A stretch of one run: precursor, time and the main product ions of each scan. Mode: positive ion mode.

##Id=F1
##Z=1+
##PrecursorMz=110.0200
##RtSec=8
67.0546 : 45
72.9375 : 36
77.9988 : 120
87.0040 : 999
88.0042 : 43
96.0093 : 103
97.0096 : 28
105.0031 : 26
END

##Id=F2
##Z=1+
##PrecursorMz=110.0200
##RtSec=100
56.9654 : 23
67.0544 : 36
72.9373 : 37
77.9989 : 108
87.0041 : 999
88.0046 : 91
96.0091 : 101
97.0096 : 29
105.0035 : 24
END

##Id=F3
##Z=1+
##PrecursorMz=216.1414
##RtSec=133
75.0548 : 23
80.9479 : 222
90.9768 : 104
92.0525 : 153
92.9039 : 29
133.9297 : 160
151.9405 : 419
169.9509 : 29
174.9560 : 44
175.0755 : 48
176.1468 : 139
216.1418 : 999
END

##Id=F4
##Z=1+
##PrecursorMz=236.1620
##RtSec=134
57.0704 : 80
60.0045 : 36
90.9766 : 56
163.0760 : 81
177.1273 : 64
213.0123 : 82
217.1796 : 42
236.1618 : 999
END

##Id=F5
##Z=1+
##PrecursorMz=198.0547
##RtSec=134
74.9377 : 105
81.0699 : 16
91.0543 : 176
92.9480 : 29
113.9637 : 17
115.9641 : 999
116.9617 : 20
133.9747 : 384
156.9910 : 35
163.1482 : 13
198.0549 : 581
END

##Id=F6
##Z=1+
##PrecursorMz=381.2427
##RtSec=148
55.0549 : 26
129.0479 : 159
145.0430 : 281
147.1187 : 35
363.3175 : 66
373.4132 : 37
381.2448 : 999
END

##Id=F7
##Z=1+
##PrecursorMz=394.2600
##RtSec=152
125.9287 : 60
302.2436 : 67
304.2605 : 943
348.2888 : 130
394.2543 : 999
END

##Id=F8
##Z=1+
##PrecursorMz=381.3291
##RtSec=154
93.1312 : 20
127.1651 : 24
129.0477 : 226
145.0423 : 264
283.2422 : 26
360.6798 : 25
363.3223 : 38
365.2970 : 26
381.3298 : 999
END

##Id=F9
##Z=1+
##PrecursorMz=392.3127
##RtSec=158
50.0780 : 54
57.0702 : 60
88.1220 : 66
95.0856 : 119
156.1766 : 75
272.9477 : 81
383.1645 : 89
392.3153 : 999
END

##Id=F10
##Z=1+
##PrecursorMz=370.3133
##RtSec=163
69.0703 : 10
77.0057 : 60
91.0574 : 10
95.0160 : 133
118.0319 : 195
136.0425 : 999
137.0443 : 14
370.3142 : 296
END

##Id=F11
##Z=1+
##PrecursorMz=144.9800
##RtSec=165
62.9295 : 174
103.9556 : 129
121.9662 : 999
122.9698 : 15
144.9822 : 66
END

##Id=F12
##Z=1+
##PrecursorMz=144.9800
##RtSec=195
62.9294 : 171
103.9555 : 108
120.9647 : 27
121.9661 : 999
122.9637 : 10
144.9820 : 55
END

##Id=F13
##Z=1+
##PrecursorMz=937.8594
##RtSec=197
110.0453 : 30
125.0256 : 29
136.9719 : 37
197.0119 : 149
213.0060 : 244
214.9860 : 448
227.9235 : 36
229.0014 : 999
230.9814 : 48
232.9973 : 200
247.0140 : 191
248.9933 : 44
341.2735 : 34
561.5850 : 37
END

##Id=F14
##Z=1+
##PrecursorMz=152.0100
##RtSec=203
78.9990 : 56
88.0042 : 999
89.0019 : 175
97.0095 : 514
98.0072 : 74
100.0142 : 153
106.0146 : 30
109.0189 : 25
110.0715 : 11
111.0201 : 235
112.0179 : 47
115.9640 : 266
116.9718 : 27
117.9597 : 44
133.9745 : 167
135.9701 : 22
138.9800 : 106
END

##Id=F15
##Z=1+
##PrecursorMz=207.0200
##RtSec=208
115.9640 : 999
116.9727 : 39
133.9745 : 327
142.9751 : 15
156.9907 : 56
165.9909 : 95
184.0014 : 145
END

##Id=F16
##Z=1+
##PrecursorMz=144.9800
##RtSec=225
62.9294 : 185
103.9555 : 155
121.9660 : 999
122.9697 : 14
144.9820 : 52
END

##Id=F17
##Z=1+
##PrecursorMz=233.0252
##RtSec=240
87.9770 : 619
103.0547 : 65
104.0083 : 999
105.0038 : 82
147.0150 : 267
179.0841 : 71
210.8991 : 68
END

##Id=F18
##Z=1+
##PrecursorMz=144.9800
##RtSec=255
62.9294 : 181
103.9554 : 165
121.9660 : 999
122.9695 : 13
131.9614 : 11
144.9820 : 46
END

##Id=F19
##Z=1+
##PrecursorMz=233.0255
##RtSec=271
56.9823 : 51
84.8965 : 64
87.9768 : 564
104.0082 : 999
105.0034 : 106
126.8881 : 61
147.0143 : 356
178.1867 : 63
187.8827 : 121
210.8977 : 75
END

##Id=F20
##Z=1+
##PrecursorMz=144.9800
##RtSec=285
62.9294 : 192
103.9555 : 138
121.9661 : 999
122.9697 : 13
144.9821 : 50
END

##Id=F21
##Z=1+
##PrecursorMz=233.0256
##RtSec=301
61.8971 : 50
73.8802 : 49
87.9769 : 453
104.0082 : 999
105.0036 : 66
135.1082 : 66
145.1405 : 54
147.0141 : 109
END

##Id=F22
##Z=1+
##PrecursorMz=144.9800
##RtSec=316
62.9294 : 172
103.9554 : 151
121.9660 : 999
122.9695 : 15
131.9614 : 10
144.9820 : 46
END

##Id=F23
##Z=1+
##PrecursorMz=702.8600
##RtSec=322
72.9443 : 42
75.0005 : 39
90.9765 : 671
158.9641 : 741
226.9514 : 999
294.9390 : 65
354.9872 : 51
362.9269 : 64
465.7052 : 52
487.7247 : 54
499.1776 : 59
549.2994 : 57
END

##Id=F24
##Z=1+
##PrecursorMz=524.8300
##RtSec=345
76.8853 : 58
77.9860 : 61
90.9765 : 99
115.9202 : 51
135.9571 : 58
150.9219 : 53
184.8887 : 999
195.8237 : 52
252.8764 : 720
320.8635 : 322
END

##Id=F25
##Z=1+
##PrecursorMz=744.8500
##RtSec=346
64.9777 : 666
90.9768 : 40
95.8731 : 32
158.9647 : 36
173.1111 : 30
200.9520 : 999
217.9902 : 33
226.9509 : 45
303.9243 : 34
336.9281 : 195
368.0838 : 34
404.9175 : 43
514.6172 : 37
580.5480 : 37
624.9799 : 35
739.5842 : 43
END

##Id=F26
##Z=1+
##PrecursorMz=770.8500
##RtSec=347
70.0091 : 19
87.0367 : 19
90.9767 : 550
158.9640 : 563
168.8636 : 20
226.9515 : 999
294.9391 : 26
362.9249 : 133
END

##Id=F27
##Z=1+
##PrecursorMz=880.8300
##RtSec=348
54.9796 : 14
64.9778 : 450
80.0918 : 23
80.0983 : 20
90.9766 : 104
158.9641 : 85
166.9902 : 21
200.9521 : 999
226.9523 : 143
336.9278 : 186
404.9133 : 74
472.9007 : 30
623.4105 : 19
839.6043 : 25
851.7225 : 23
END

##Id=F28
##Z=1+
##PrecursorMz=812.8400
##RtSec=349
56.0033 : 11
59.0888 : 11
64.9777 : 470
84.9379 : 13
90.9764 : 131
91.9150 : 15
158.9639 : 89
200.9520 : 999
226.9511 : 91
336.9261 : 230
404.9142 : 32
472.9052 : 18
END

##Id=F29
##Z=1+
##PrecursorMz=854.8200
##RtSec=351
64.9778 : 407
90.9773 : 64
174.9525 : 999
200.9518 : 526
226.9505 : 98
242.9404 : 294
310.9268 : 446
349.1891 : 66
358.9407 : 67
378.9143 : 150
538.7647 : 81
694.3088 : 76
759.6735 : 75
774.0934 : 79
END

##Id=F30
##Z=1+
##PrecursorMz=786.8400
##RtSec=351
64.9778 : 539
158.9642 : 85
174.9529 : 999
200.9518 : 560
220.0083 : 90
242.9411 : 86
281.7289 : 78
310.9283 : 283
427.0302 : 80
532.2765 : 78
730.0325 : 85
774.2169 : 85
END

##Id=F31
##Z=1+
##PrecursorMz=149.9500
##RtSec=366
67.9350 : 114
77.9990 : 150
86.0063 : 195
87.0040 : 999
96.0092 : 37
98.0137 : 59
105.9628 : 466
107.9599 : 221
108.9612 : 37
109.9586 : 141
110.0199 : 58
111.9684 : 43
112.9664 : 40
113.9636 : 386
128.0195 : 90
129.9790 : 25
131.9740 : 216
140.9509 : 126
END

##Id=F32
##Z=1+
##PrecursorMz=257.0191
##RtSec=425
51.3498 : 58
53.8620 : 61
57.2738 : 55
64.7235 : 58
70.8175 : 64
82.7367 : 64
84.9601 : 133
85.5707 : 62
96.3968 : 80
100.3078 : 71
111.0894 : 999
121.5718 : 68
136.6114 : 62
189.0332 : 160
END

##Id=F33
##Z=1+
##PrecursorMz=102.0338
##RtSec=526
56.9653 : 209
60.0447 : 11
60.9581 : 18
71.9522 : 118
74.0602 : 90
78.9971 : 18
79.0181 : 12
84.9598 : 999
97.0074 : 71
END

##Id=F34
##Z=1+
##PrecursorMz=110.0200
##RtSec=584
69.0455 : 20
69.0703 : 21
72.9374 : 38
77.9990 : 108
83.0599 : 18
86.0061 : 24
87.0040 : 999
88.0043 : 103
90.0806 : 16
90.9474 : 23
96.0094 : 40
97.0097 : 27
104.9321 : 18
105.0035 : 19
END

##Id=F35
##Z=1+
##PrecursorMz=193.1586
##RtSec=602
58.0656 : 314
70.9421 : 30
70.9582 : 19
95.0805 : 14
107.0491 : 26
111.9685 : 211
129.9789 : 115
134.0672 : 17
135.0440 : 999
146.9745 : 61
149.0977 : 16
153.0277 : 21
169.9902 : 64
171.0372 : 16
193.1586 : 475
END

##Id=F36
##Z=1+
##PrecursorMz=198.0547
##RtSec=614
74.0967 : 17
74.9377 : 117
91.0542 : 158
92.9480 : 24
115.9640 : 999
116.9611 : 13
133.9746 : 358
156.9911 : 32
181.1009 : 16
198.0546 : 155
END

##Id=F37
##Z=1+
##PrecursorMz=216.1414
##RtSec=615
57.9952 : 39
80.9479 : 675
90.9765 : 207
92.0527 : 100
133.9300 : 477
151.9407 : 999
152.9643 : 86
169.9511 : 76
174.9565 : 112
176.1469 : 78
191.8710 : 51
216.1413 : 770
END

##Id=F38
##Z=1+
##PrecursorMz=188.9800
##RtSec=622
120.9650 : 58
123.9643 : 358
149.0235 : 999
171.1169 : 67
END

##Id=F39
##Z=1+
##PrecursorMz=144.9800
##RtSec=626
62.9294 : 190
80.9394 : 10
103.9554 : 142
121.9660 : 999
122.9699 : 12
144.9820 : 47
END

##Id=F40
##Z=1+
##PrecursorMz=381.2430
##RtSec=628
83.9125 : 94
93.8770 : 104
129.0478 : 393
145.0431 : 427
184.8895 : 150
244.1052 : 125
360.6728 : 132
381.2468 : 999
END

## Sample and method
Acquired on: Q Exactive
Study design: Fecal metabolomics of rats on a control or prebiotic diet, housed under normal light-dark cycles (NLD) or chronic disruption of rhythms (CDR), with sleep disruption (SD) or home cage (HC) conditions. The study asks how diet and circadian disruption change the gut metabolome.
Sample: run type: blank
Dataset: ONR Primary - Rat - fecal
Tags: ONR, Stool, metabolomics, sleep, GNPS
